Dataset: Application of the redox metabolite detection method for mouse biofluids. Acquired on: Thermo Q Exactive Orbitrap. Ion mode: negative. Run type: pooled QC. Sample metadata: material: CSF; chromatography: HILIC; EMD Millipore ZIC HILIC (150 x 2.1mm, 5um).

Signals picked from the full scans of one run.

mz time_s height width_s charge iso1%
259.984 555 9.9e4 4 - -
570.046 555 9.9e4 9 - -
579.041 555 8.6e4 4 - -
332.063 555 7.8e4 4 - -
406.009 557 3.3e5 15 - -
152.989 557 2.1e5 126 - -
265.148 557 1.8e5 7 - -
241.217 557 1.6e5 4 - -
381.025 557 1.1e5 8 - -
397.965 557 1.0e5 6 - -
269.249 557 8.0e4 17 - -
390.017 557 6.9e4 4 - -
384.018 557 5.3e4 4 - -
502.217 557 5.2e4 4 - -
128.035 558 3.6e5 30 - -
101.061 558 2.3e5 495 - -
72.993 558 1.5e5 10 - -
250.145 558 8.7e4 4 - -
381.981 558 5.4e4 4 - -
175.050 560 2.9e5 6 - -
190.036 560 2.5e5 16 - -
228.997 560 1.0e5 6 - -
261.073 560 8.7e4 7 - -
763.056 560 7.0e4 7 - -
392.065 560 5.0e4 4 - -
442.184 560 4.1e4 4 - -
357.028 560 4.1e4 4 - -
138.020 561 3.6e5 24 - -
257.981 561 3.1e5 3 - -
426.938 561 1.8e5 4 - -
570.998 561 1.5e5 3 - -
349.042 561 1.0e5 3 - -
260.992 561 9.6e4 4 - -
369.057 561 9.5e4 8 - -
364.991 561 7.8e4 6 - -
278.002 561 7.0e4 6 - -
319.048 561 6.5e4 4 - -
343.076 561 6.1e4 9 - -
347.043 561 5.8e4 4 - -
374.054 561 4.6e4 4 - -
377.043 561 3.8e4 4 - -
334.076 561 3.6e4 7 - -
242.220 561 3.6e4 4 - -
291.161 561 3.1e4 3 - -
340.203 561 2.7e4 4 - -
389.034 563 1.9e5 18 - -
145.051 563 7.7e4 55 - -
135.045 563 6.5e4 91 - -
241.144 563 3.7e4 6 - -
305.052 563 3.5e4 4 - -
586.040 563 2.8e4 3 - -
151.040 564 1.7e5 370 - -
327.034 564 1.4e5 17 1 18
175.011 564 1.3e5 6 - -
407.045 564 7.4e4 15 - -
337.998 564 6.9e4 16 - -
109.041 564 4.6e4 15 - -
228.205 564 4.1e4 43 - -
103.040 564 4.0e4 18 - -
337.089 564 3.6e4 12 - -
277.144 564 3.1e4 6 - -
591.944 564 2.7e4 19 - -
279.939 564 2.6e4 17 - -
249.171 564 2.4e4 11 - -
587.049 566 7.8e4 14 1 50
169.087 566 6.8e4 15 - -
122.033 566 4.1e4 17 - -
167.044 566 4.0e4 12 - -
284.268 566 4.0e4 20 - -
224.083 566 3.9e4 27 - -
278.947 566 3.1e4 8 - -
410.986 566 3.1e4 11 - -
198.010 566 3.0e4 8 - -
123.056 566 2.9e4 6 - -
215.005 566 2.8e4 12 - -
319.079 566 2.5e4 5 - -
225.150 566 2.4e4 8 - -
388.026 566 2.3e4 7 - -
306.985 567 3.5e5 3 1 14
257.981 567 2.4e5 3 - -
93.035 567 1.9e5 202 - -
341.109 567 1.8e5 15 1 28
278.998 567 1.7e5 18 - -
426.938 567 9.3e4 3 - -
570.998 567 8.5e4 3 1 23
397.964 567 7.8e4 3 - -
200.174 567 4.8e4 426 - -
111.020 567 4.2e4 23 - -
187.098 567 3.9e4 90 - -
111.045 567 3.8e4 15 - -
251.052 567 3.8e4 14 - -
206.031 567 3.7e4 6 - -
390.037 567 3.6e4 11 - -
155.071 567 3.5e4 8 - -
345.044 567 3.2e4 17 - -
356.976 567 3.1e4 17 - -
593.036 567 3.0e4 9 - -
254.221 567 3.0e4 9 - -
133.014 567 2.9e4 9 - -
159.066 567 2.9e4 23 - -
210.034 567 2.8e4 12 - -
547.953 567 2.6e4 5 - -
265.083 567 2.6e4 14 - -
157.051 567 2.5e4 6 - -
299.044 567 2.4e4 8 - -
592.980 567 2.3e4 3 - -
92.022 569 6.4e4 457 - -
175.087 569 5.6e4 8 - -
145.123 569 4.5e4 629 - -
250.978 569 2.5e4 12 - -
186.953 569 2.5e4 8 - -
129.092 570 1.8e5 39 - -
136.040 570 4.9e4 24 - -
185.118 570 4.0e4 87 - -
137.036 570 3.8e4 8 - -
125.024 570 3.0e4 17 - -
157.013 570 2.8e4 8 - -
277.057 570 2.7e4 27 - -
166.054 572 7.7e4 52 - -
321.047 572 4.6e4 17 - -
93.019 572 4.2e4 15 - -
199.991 572 2.6e4 38 - -
131.071 572 2.5e4 56 - -
257.981 573 3.5e5 3 1 14
570.998 573 1.7e5 3 1 20
426.938 573 1.3e5 3 - -
297.883 573 7.6e4 11 - -
364.991 573 7.1e4 5 - -
260.993 573 5.4e4 4 - -
460.900 573 4.7e4 21 - -
350.976 573 3.3e4 5 - -
332.063 573 3.2e4 5 - -
592.981 573 2.6e4 6 - -
175.034 573 2.6e5 11 - -
90.971 573 1.8e5 17 - -
144.030 573 3.9e4 23 - -
232.946 573 2.7e4 5 - -
350.995 574 2.9e4 20 - -
295.885 575 9.6e4 17 - -
458.903 575 8.4e4 21 1 18
199.025 575 6.2e4 23 - -
213.982 575 4.6e4 35 - -
276.992 575 3.2e4 18 - -
206.989 575 3.0e4 12 - -
96.009 575 2.9e4 27 - -
294.180 575 2.6e4 6 - -
288.918 575 2.5e4 12 - -
232.925 575 2.5e4 3 - -
350.074 575 2.3e4 12 - -
96.985 576 3.5e4 86 - -
305.212 576 2.8e4 24 - -
201.113 576 2.6e4 17 - -
242.221 578 2.5e4 12 - -
174.041 579 2.5e5 15 1 9
225.099 579 7.2e4 13 - -
84.009 579 6.1e4 163 - -
226.996 579 3.4e4 15 - -
130.051 579 3.2e4 14 - -
134.049 579 2.9e4 8 - -
151.994 579 2.5e4 12 - -
172.025 579 2.4e4 15 - -
104.035 581 1.0e5 15 - -
122.968 581 5.3e4 26 - -
198.954 581 3.2e4 30 - -
107.067 581 3.2e4 14 - -
206.950 581 2.6e4 18 - -
152.060 582 3.3e5 14 - -
146.046 582 6.2e4 15 - -
380.048 582 5.9e4 15 - -
188.940 582 4.0e4 24 - -
228.932 582 3.5e4 13 - -
257.982 584 6.7e4 3 - -
222.915 584 4.8e4 15 - -
108.043 584 3.6e4 15 - -
162.960 584 3.6e4 21 - -
157.051 584 2.4e4 8 - -
435.078 584 2.3e4 15 - -
99.009 585 2.6e5 8 - -
156.943 585 8.1e4 26 - -
179.989 585 3.2e4 58 - -
366.068 585 3.1e4 20 - -
154.947 585 2.9e4 51 - -
166.051 585 2.6e4 88 - -
320.063 587 6.5e4 15 - -
116.960 587 3.6e4 42 - -
258.921 587 3.2e4 10 - -
396.960 588 5.9e4 3 - -
261.073 588 9.9e4 16 1 20
140.978 588 4.8e4 24 - -
93.019 588 4.0e4 14 - -
74.994 588 3.4e4 30 - -
503.055 590 3.7e4 10 - -
153.092 590 2.4e4 55 - -
166.015 590 2.4e4 15 - -
110.025 591 2.8e5 20 - -
137.041 591 2.8e5 14 - -
131.083 591 7.6e4 14 - -
88.040 591 5.2e4 41 - -
159.023 591 3.7e4 15 - -
154.087 591 3.1e4 86 - -
159.103 591 2.4e4 23 - -
112.999 591 2.4e4 12 - -
105.056 591 2.4e4 31 - -
318.966 591 2.3e4 14 - -
385.063 593 3.3e5 9 - -
306.985 593 2.4e5 3 - -
375.038 593 1.8e5 3 - -
257.982 593 1.3e5 3 - -
351.057 593 1.3e5 3 - -
192.973 593 9.1e4 23 - -
359.043 593 8.3e4 3 - -
164.981 593 5.1e4 44 - -
374.042 593 5.0e4 3 - -
373.040 593 4.5e4 4 - -
132.030 593 4.5e4 17 - -
369.057 593 4.3e4 9 - -
305.051 593 3.6e4 5 - -
155.993 593 3.3e4 47 - -
345.045 593 3.0e4 5 - -
125.097 593 2.7e4 33 - -
304.068 593 2.5e4 12 - -
127.040 593 2.4e4 9 - -
191.028 593 2.4e4 8 - -
155.000 594 5.0e4 17 - -
174.089 594 4.9e4 15 - -
103.040 594 3.5e4 82 - -
121.041 594 3.4e4 20 - -
428.950 594 3.4e4 16 - -
388.972 594 3.3e4 18 - -
100.988 594 2.7e4 17 - -
144.976 594 2.4e4 8 - -
96.977 596 1.0e5 15 - -
92.025 596 3.6e4 38 - -
147.024 596 3.2e4 8 - -
328.951 596 2.9e4 14 - -
183.103 596 2.8e4 28 - -
286.970 596 2.6e4 12 - -
289.983 597 2.7e4 22 - -
171.007 597 1.8e5 13 - -
102.056 597 4.3e4 147 - -
151.001 597 2.7e4 9 - -
187.061 597 2.6e4 11 - -
243.481 597 2.4e4 13 - -
365.037 597 2.4e4 12 - -
381.982 598 5.1e4 11 - -
213.002 599 1.2e5 49 - -
294.994 599 1.2e5 35 - -
127.999 599 9.8e4 60 - -
379.966 599 8.0e4 19 - -
365.011 599 6.8e4 31 - -
286.919 599 6.3e4 5 - -
183.971 599 4.0e4 25 - -
144.030 599 3.7e4 18 - -
93.019 599 3.4e4 18 - -
155.071 599 3.3e4 53 - -
505.012 599 3.2e4 14 - -
111.045 599 3.0e4 21 - -
112.040 599 2.7e4 27 - -
223.077 599 2.6e4 12 - -
390.982 600 6.7e4 39 - -
382.955 600 3.2e4 32 - -
117.056 600 3.0e4 94 - -
157.051 600 2.8e4 35 - -
168.999 600 2.5e4 8 - -
239.115 602 1.2e5 13 - -
335.976 602 8.2e4 25 - -
311.982 602 6.5e4 13 - -
293.013 602 3.0e4 14 - -
288.917 602 2.4e4 32 - -
291.083 602 2.3e4 17 - -
227.961 604 5.2e4 32 - -
427.011 604 5.1e4 29 - -
405.029 605 3.5e5 33 - -
164.057 605 3.4e5 24 - -
368.009 605 2.4e5 19 - -
425.003 605 1.8e5 20 - -
504.009 605 1.6e5 16 - -
395.969 605 1.6e5 6 - -
304.989 605 1.3e5 30 - -
191.010 605 9.1e4 12 - -
637.051 605 7.9e4 26 - -
263.017 605 7.8e4 27 - -
520.991 605 6.4e4 18 1 33
393.049 605 6.2e4 10 - -
246.977 605 6.2e4 34 - -
227.071 605 4.6e4 8 - -
184.977 605 4.6e4 37 - -
385.052 605 3.9e4 18 - -
442.054 605 3.6e4 16 1 47
439.014 605 3.4e4 21 - -
833.050 605 2.9e4 15 - -
98.967 605 2.7e4 40 - -
200.974 605 2.7e4 11 - -
443.979 605 2.5e4 20 - -
620.044 605 2.3e4 23 - -
487.021 606 5.6e4 22 - -
362.043 606 4.3e4 23 - -
245.007 606 2.5e4 31 - -
343.029 607 3.1e5 32 1 14
193.024 607 2.0e5 25 - -
147.024 607 7.8e4 23 - -
102.028 607 6.0e4 26 - -
210.029 607 4.7e4 11 - -
91.040 607 3.1e4 51 - -
118.023 607 2.5e4 15 - -
298.972 607 2.5e4 14 - -
245.971 609 2.2e5 18 - -
361.039 609 1.8e5 30 - -
274.104 609 1.2e5 13 1 20
191.029 609 1.1e5 27 - -
619.040 609 1.0e5 26 - -
358.994 609 9.7e4 26 - -
306.969 609 8.6e4 33 - -
129.024 609 7.1e4 23 - -
393.038 609 4.7e4 18 - -
360.973 609 3.8e4 21 - -
369.012 609 3.5e4 18 - -
168.999 609 3.4e4 13 - -
379.050 609 3.4e4 23 - -
277.018 609 3.2e4 18 - -
204.999 609 3.0e4 20 - -
121.041 609 2.8e4 61 - -
281.028 610 2.4e5 30 - -
426.006 610 2.7e4 19 - -
121.030 611 3.6e5 249 - -
130.999 611 1.7e5 30 - -
502.980 611 1.2e5 19 1 26
443.015 611 9.7e4 16 - -
147.036 611 9.1e4 21 - -
208.046 611 8.7e4 23 - -
411.048 611 8.2e4 18 1 23
191.027 611 7.6e4 29 - -
366.990 611 7.0e4 33 - -
191.031 611 3.8e4 13 - -
429.059 611 3.5e4 10 - -
293.997 611 3.3e4 32 - -
505.031 611 3.1e4 18 - -
221.182 611 3.0e4 7 - -
153.984 611 2.4e4 13 - -
441.050 612 1.9e5 26 - -
317.049 612 5.2e4 27 - -
655.061 612 4.3e4 25 1 27
83.014 613 3.7e5 31 - -
71.014 613 3.1e5 33 - -
129.092 613 2.0e5 148 - -
299.038 613 1.1e5 26 - -
96.977 613 8.9e4 18 - -
406.032 613 8.9e4 26 - -
301.018 613 8.4e4 26 - -
166.044 613 7.7e4 25 - -
142.999 613 6.1e4 36 - -
118.999 613 4.7e4 20 - -
233.007 613 4.3e4 28 - -
851.063 613 3.9e4 28 - -
426.998 613 3.5e4 26 - -
143.035 613 3.2e4 24 - -
282.031 613 2.9e4 29 - -
157.014 613 2.9e4 24 - -
366.978 613 2.5e4 21 - -
225.186 613 2.3e4 16 - -
390.037 616 4.0e5 19 - -
152.981 616 3.7e5 46 - -
375.038 616 3.3e5 4 - -
306.985 616 3.2e5 4 - -
426.058 616 2.4e5 14 - -
257.982 616 1.6e5 4 - -
393.049 616 1.6e5 4 - -
251.017 616 1.4e5 31 - -
424.043 616 1.1e5 23 - -
217.016 616 8.4e4 22 - -
374.042 616 7.1e4 4 - -
381.049 616 6.6e4 4 - -
381.981 616 6.4e4 4 - -
586.993 616 5.2e4 5 - -
343.016 616 4.8e4 22 - -
116.983 616 4.5e4 29 - -
320.063 616 4.4e4 19 - -
365.054 616 4.3e4 6 - -
337.042 616 4.3e4 34 - -
283.007 616 4.2e4 24 - -
363.037 616 3.8e4 23 - -
231.000 616 3.7e4 23 - -
295.885 616 3.4e4 4 - -
399.042 616 3.4e4 16 - -
347.043 616 3.1e4 19 - -
167.038 616 2.9e4 78 - -
335.043 616 2.9e4 9 - -
305.052 616 2.6e4 7 - -
186.956 616 2.6e4 33 - -
635.012 616 2.5e4 12 - -
377.004 616 2.4e4 16 - -
407.028 617 2.0e5 14 1 19
425.038 617 1.1e5 12 1 16
313.004 617 5.1e4 34 - -
127.004 618 1.4e5 9 - -
147.037 618 8.6e4 13 - -
228.997 618 8.3e4 16 - -
421.024 618 5.3e4 13 - -
194.082 618 3.7e4 87 - -
151.001 618 3.3e4 20 - -
